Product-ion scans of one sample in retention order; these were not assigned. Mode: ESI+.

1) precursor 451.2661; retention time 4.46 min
109.064 (0.09)
158.104 (0.10)
163.113 (0.09)
191.101 (0.09)
193.118 (0.14)
198.138 (0.12)
251.159 (0.14)
277.138 (0.14)
277.178 (0.08)
377.239 (0.13)
435.269 (0.11)
449.202 (0.13)
449.256 (0.67)
451.266 (1.00)

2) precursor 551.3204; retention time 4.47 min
121.067 (0.23)
125.093 (0.25)
139.075 (0.23)
170.930 (0.19)
182.087 (0.26)
187.107 (0.21)
244.176 (0.21)
327.131 (0.19)
335.185 (0.21)
465.218 (0.20)
549.292 (0.86)
549.341 (0.41)
549.369 (0.34)
551.318 (1.00)

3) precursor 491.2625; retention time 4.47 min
91.057 (0.38)
95.048 (0.26)
167.105 (0.26)
239.148 (0.31)
245.123 (0.29)
275.173 (0.25)
319.095 (0.25)
331.190 (0.26)
474.284 (0.30)
475.266 (0.45)
475.306 (0.41)
489.246 (0.46)
489.277 (0.34)
491.257 (1.00)

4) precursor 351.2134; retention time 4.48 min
95.047 (0.19)
97.097 (0.24)
148.078 (0.17)
157.104 (0.15)
162.107 (0.14)
219.138 (0.16)
243.160 (0.16)
256.114 (0.16)
297.171 (0.13)
299.203 (0.14)
334.185 (0.19)
349.151 (0.15)
349.217 (0.15)
351.211 (1.00)

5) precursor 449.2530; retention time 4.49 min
125.066 (0.14)
184.082 (0.12)
232.084 (0.15)
241.141 (0.23)
245.137 (0.18)
249.142 (0.18)
259.150 (0.13)
335.192 (0.13)
351.195 (0.13)
395.240 (0.15)
429.235 (0.23)
434.258 (0.13)
447.275 (0.27)
449.259 (1.00)

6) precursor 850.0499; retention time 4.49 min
132.074 (0.28)
177.056 (0.09)
224.100 (0.08)
333.215 (0.10)
340.123 (0.08)
359.956 (0.08)
415.176 (0.10)
451.224 (0.21)
471.958 (0.09)
521.274 (0.09)
635.964 (0.09)
808.000 (1.00)
808.993 (0.34)
850.051 (0.25)

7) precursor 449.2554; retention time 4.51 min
165.090 (0.18)
185.118 (0.23)
193.118 (0.29)
199.111 (0.15)
203.131 (0.19)
227.124 (0.23)
245.139 (0.39)
250.153 (0.27)
259.153 (0.45)
351.209 (0.16)
407.155 (0.31)
429.244 (0.37)
447.262 (0.23)
449.249 (1.00)

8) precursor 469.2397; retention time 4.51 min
123.081 (0.11)
125.057 (0.09)
163.106 (0.09)
177.053 (0.11)
211.095 (0.22)
237.166 (0.09)
267.149 (0.14)
311.207 (0.10)
386.206 (0.09)
433.293 (0.11)
451.303 (0.12)
467.255 (0.18)
467.288 (0.23)
469.240 (1.00)

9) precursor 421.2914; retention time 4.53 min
109.068 (0.02)
123.039 (0.04)
123.080 (0.02)
189.126 (0.02)
225.148 (0.04)
304.138 (0.03)
321.120 (0.03)
343.103 (0.03)
349.189 (0.03)
385.250 (0.03)
403.276 (0.05)
419.244 (0.12)
419.272 (0.10)
421.288 (1.00)

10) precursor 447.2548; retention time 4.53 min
189.109 (0.33)
201.151 (0.22)
227.126 (0.43)
233.114 (0.26)
242.140 (0.35)
245.141 (0.34)
259.157 (0.42)
262.234 (0.22)
326.210 (0.23)
333.175 (0.22)
413.277 (0.23)
429.249 (1.00)
445.217 (0.33)
445.249 (0.39)

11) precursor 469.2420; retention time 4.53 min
109.068 (0.17)
127.073 (0.21)
156.103 (0.18)
163.079 (0.20)
181.078 (0.22)
191.073 (0.33)
231.125 (0.15)
235.054 (0.17)
243.143 (0.24)
251.153 (0.17)
374.131 (0.17)
467.249 (0.37)
467.292 (0.40)
469.242 (1.00)

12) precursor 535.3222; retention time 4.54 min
177.049 (0.08)
233.076 (0.12)
239.158 (0.09)
263.117 (0.13)
267.118 (0.14)
291.156 (0.10)
305.129 (0.08)
339.181 (0.10)
349.159 (0.09)
373.272 (0.08)
532.312 (0.09)
533.258 (0.20)
533.304 (0.57)
535.318 (1.00)

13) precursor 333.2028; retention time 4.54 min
124.043 (0.16)
165.112 (0.17)
167.071 (0.20)
171.101 (0.20)
176.067 (0.32)
183.085 (0.30)
183.139 (0.19)
221.116 (0.20)
226.181 (0.16)
261.056 (0.21)
279.187 (0.16)
305.137 (0.23)
312.196 (0.22)
333.198 (1.00)

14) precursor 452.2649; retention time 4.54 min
97.102 (0.26)
121.038 (0.51)
125.099 (0.23)
139.079 (0.26)
233.082 (0.24)
246.118 (0.23)
271.206 (0.44)
287.140 (0.25)
295.243 (0.23)
416.256 (0.25)
432.259 (0.22)
449.268 (1.00)
450.267 (0.80)
452.268 (0.48)

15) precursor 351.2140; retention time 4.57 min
125.095 (0.12)
159.120 (0.08)
165.093 (0.13)
177.124 (0.08)
182.116 (0.09)
191.137 (0.11)
199.149 (0.09)
207.132 (0.10)
214.150 (0.08)
235.144 (0.10)
247.150 (0.08)
334.208 (0.08)
349.208 (0.41)
351.217 (1.00)

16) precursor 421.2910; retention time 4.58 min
109.063 (0.26)
142.091 (0.11)
155.070 (0.12)
167.104 (0.19)
168.074 (0.11)
187.126 (0.16)
193.044 (0.12)
233.116 (0.11)
265.080 (0.11)
365.201 (0.11)
402.275 (0.11)
419.245 (0.36)
419.279 (0.68)
421.293 (1.00)

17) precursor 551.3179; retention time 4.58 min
101.060 (0.10)
264.134 (0.11)
290.207 (0.14)
291.155 (0.19)
291.231 (0.15)
292.152 (0.12)
315.130 (0.13)
335.184 (0.20)
377.247 (0.12)
378.194 (0.12)
494.147 (0.11)
549.289 (0.31)
549.367 (0.30)
551.317 (1.00)

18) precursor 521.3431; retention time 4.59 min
161.098 (0.06)
182.133 (0.06)
247.129 (0.06)
265.186 (0.06)
285.191 (0.13)
293.221 (0.06)
296.181 (0.07)
359.256 (0.06)
365.154 (0.09)
365.212 (0.07)
403.213 (0.07)
440.101 (0.08)
519.323 (0.46)
521.343 (1.00)

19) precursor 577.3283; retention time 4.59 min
142.982 (0.18)
167.074 (0.19)
177.108 (0.19)
181.123 (0.21)
201.079 (0.19)
209.149 (0.16)
223.130 (0.16)
335.216 (0.17)
347.170 (0.16)
441.264 (0.16)
521.346 (0.23)
559.105 (0.18)
575.328 (0.71)
577.337 (1.00)

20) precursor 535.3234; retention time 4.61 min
179.104 (0.31)
181.120 (0.25)
184.070 (0.51)
191.103 (0.27)
203.140 (0.29)
220.138 (0.26)
268.202 (0.28)
287.164 (0.28)
309.163 (0.29)
493.347 (0.26)
501.318 (0.27)
518.320 (0.42)
533.300 (1.00)
535.315 (0.79)

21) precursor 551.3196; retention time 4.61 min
96.015 (0.31)
113.135 (0.33)
140.147 (0.28)
181.085 (0.30)
249.112 (0.33)
295.117 (0.28)
295.155 (0.32)
336.197 (0.34)
349.205 (0.29)
361.195 (0.29)
533.319 (0.41)
549.311 (0.82)
549.358 (0.42)
551.325 (1.00)

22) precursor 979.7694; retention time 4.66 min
240.231 (1.00)
241.234 (0.16)
242.236 (0.02)
299.301 (0.01)
343.293 (0.42)
344.295 (0.08)
345.300 (0.01)
365.275 (0.02)
685.582 (0.27)
686.585 (0.13)
687.593 (0.03)

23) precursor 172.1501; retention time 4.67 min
100.077 (0.15)
104.066 (0.20)
113.132 (0.14)
114.088 (0.13)
128.108 (1.00)
142.123 (0.76)
143.125 (0.13)
153.090 (0.15)
154.128 (0.11)
156.133 (0.16)
166.157 (0.20)
168.134 (0.19)
170.151 (0.09)
172.150 (0.16)

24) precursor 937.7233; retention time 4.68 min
240.230 (1.00)
241.234 (0.14)
242.237 (0.02)
343.293 (0.45)
344.298 (0.11)
345.297 (0.02)
365.277 (0.01)
685.581 (0.36)
686.584 (0.17)
687.592 (0.04)

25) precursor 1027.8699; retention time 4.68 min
169.099 (0.03)
240.231 (1.00)
241.181 (0.02)
241.236 (0.12)
243.251 (0.02)
309.115 (0.02)
323.087 (0.02)
343.293 (0.57)
344.293 (0.08)
345.299 (0.03)
353.223 (0.02)
685.575 (0.23)
686.582 (0.08)
687.584 (0.05)

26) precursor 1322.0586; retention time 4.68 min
240.230 (1.00)
241.235 (0.17)
242.236 (0.04)
343.294 (0.59)
344.296 (0.13)
660.462 (0.02)
685.580 (0.40)
686.585 (0.14)
687.586 (0.04)
688.600 (0.01)
708.556 (0.01)
1027.876 (0.03)
1028.874 (0.03)
1029.866 (0.01)

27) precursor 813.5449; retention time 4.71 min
133.102 (0.08)
165.098 (0.07)
177.107 (0.08)
230.064 (0.08)
240.230 (1.00)
241.233 (0.21)
243.125 (0.08)
299.146 (0.08)
315.247 (0.08)
316.189 (0.07)
343.294 (0.40)
393.203 (0.09)
395.235 (0.08)
521.279 (0.09)

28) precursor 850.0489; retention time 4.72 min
247.154 (0.04)
391.931 (0.05)
451.941 (0.04)
453.943 (0.04)
523.956 (0.04)
563.970 (0.05)
675.960 (0.08)
675.995 (0.11)
676.983 (0.08)
808.003 (1.00)
809.006 (0.28)
810.020 (0.06)
812.173 (0.04)
850.048 (0.47)

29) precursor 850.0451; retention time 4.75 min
227.923 (0.05)
299.927 (0.03)
359.941 (0.03)
431.951 (0.05)
451.956 (0.05)
460.985 (0.03)
543.951 (0.04)
563.962 (0.04)
635.973 (0.03)
675.978 (0.07)
808.000 (1.00)
809.006 (0.10)
810.009 (0.06)
850.053 (0.33)

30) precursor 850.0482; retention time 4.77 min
161.099 (0.04)
194.006 (0.04)
246.917 (0.05)
383.152 (0.04)
411.938 (0.05)
431.948 (0.08)
563.959 (0.05)
583.985 (0.05)
655.969 (0.04)
675.978 (0.15)
808.001 (1.00)
809.005 (0.25)
809.986 (0.04)
850.042 (0.34)

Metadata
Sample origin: Homo sapiens
Instrument: maXis
Preparation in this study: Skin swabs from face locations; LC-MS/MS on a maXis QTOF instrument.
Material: facial skin swab
Time: day 1, 0 hours after first use
Treatment: Colgate facial cleanser
Title: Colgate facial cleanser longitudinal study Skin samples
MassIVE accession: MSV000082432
